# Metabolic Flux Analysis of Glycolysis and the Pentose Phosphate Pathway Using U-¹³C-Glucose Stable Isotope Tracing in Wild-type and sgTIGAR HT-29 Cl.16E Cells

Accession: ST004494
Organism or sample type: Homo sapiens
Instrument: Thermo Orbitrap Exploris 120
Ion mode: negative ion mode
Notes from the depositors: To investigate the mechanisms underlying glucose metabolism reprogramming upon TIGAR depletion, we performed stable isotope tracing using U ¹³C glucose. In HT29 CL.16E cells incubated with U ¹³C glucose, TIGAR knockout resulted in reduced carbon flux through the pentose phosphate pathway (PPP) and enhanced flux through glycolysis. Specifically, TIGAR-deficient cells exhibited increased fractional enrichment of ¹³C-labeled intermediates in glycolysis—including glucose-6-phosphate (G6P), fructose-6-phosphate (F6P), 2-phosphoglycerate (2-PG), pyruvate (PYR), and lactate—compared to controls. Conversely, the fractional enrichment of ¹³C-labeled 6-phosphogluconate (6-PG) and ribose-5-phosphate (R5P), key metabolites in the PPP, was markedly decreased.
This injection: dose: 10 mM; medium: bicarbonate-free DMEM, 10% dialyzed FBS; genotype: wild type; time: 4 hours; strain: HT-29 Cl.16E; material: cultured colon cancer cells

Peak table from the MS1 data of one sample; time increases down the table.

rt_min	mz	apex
5.77	622.170	1.2e6
5.77	293.098	8.7e5
5.77	652.801	6.9e5
5.77	152.986	5.7e5
5.77	299.118	3.6e5
5.77	391.075	1.9e6
5.77	399.102	1.8e6
5.77	290.088	9.5e5
5.77	397.095	8.9e5
5.77	618.157	7.1e5
5.77	621.167	6.9e5
5.77	629.194	6.4e5
5.77	322.044	5.5e5
5.77	89.024	3.3e5
5.77	548.815	2.5e5
5.77	627.187	2.4e5
5.77	373.064	1.7e5
5.78	301.125	8.5e5
5.78	450.838	3.3e5
5.78	174.988	2.1e5
5.78	166.975	1.9e5
5.79	117.010	1.5e6
5.79	336.887	1.4e6
5.79	141.017	1.4e6
5.79	137.028	1.0e6
5.79	318.877	6.9e5
5.79	130.087	3.3e5
5.79	772.760	2.3e5
5.79	870.736	2.2e5
5.79	229.012	2.2e5
5.79	554.823	7.5e5
5.79	456.846	7.1e5
5.79	119.017	5.8e5
5.79	73.021	4.4e5
5.79	576.805	3.5e5
5.79	674.783	3.0e5
5.79	296.982	2.6e5
5.79	554.811	1.8e5
5.79	472.820	1.7e5
5.79	247.032	3.1e5
